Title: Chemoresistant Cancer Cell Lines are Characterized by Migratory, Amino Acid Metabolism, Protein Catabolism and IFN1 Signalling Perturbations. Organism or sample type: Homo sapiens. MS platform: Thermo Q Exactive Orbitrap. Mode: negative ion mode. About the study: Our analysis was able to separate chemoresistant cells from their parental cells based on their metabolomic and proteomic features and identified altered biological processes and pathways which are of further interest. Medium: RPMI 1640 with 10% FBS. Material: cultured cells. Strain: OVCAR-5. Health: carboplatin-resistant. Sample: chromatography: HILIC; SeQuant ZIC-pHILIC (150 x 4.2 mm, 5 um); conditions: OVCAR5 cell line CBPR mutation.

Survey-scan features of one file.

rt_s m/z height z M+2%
985 672.823 3.5e5 - -
985 100.996 3.0e5 - -
985 234.980 2.9e5 - -
985 103.003 2.5e5 - -
986 162.946 4.1e5 - -
986 163.994 2.9e5 - -
987 694.755 4.1e5 - -
987 98.967 3.3e5 - -
987 380.889 3.2e5 - -
987 418.903 2.6e5 - -
988 897.703 3.6e5 - -
988 91.638 2.5e5 - -
989 228.894 3.5e5 - -
990 228.975 3.5e5 - -
990 344.876 3.1e5 - -
990 162.985 2.9e5 - -
990 251.960 2.3e5 - -
991 438.866 2.5e5 - -
993 555.814 3.5e5 - -
993 205.867 2.4e5 - -
993 378.966 2.3e5 - -
994 366.924 4.3e5 - -
994 367.856 2.5e5 - -
994 188.967 2.3e5 - -
994 283.800 2.3e5 - -
995 420.957 5.2e5 - -
995 436.875 4.5e5 - -
995 476.625 3.2e5 - -
996 282.020 9.3e5 - -
996 383.896 6.0e5 - -
996 472.888 4.5e5 - -
996 350.910 4.4e5 - -
996 136.985 3.8e5 - -
996 292.750 2.9e5 - -
996 188.907 2.5e5 - -
996 154.996 2.4e6 - -
996 194.988 1.6e6 - -
996 300.953 7.9e5 - -
996 260.023 6.6e5 - -
996 330.912 5.9e5 - -
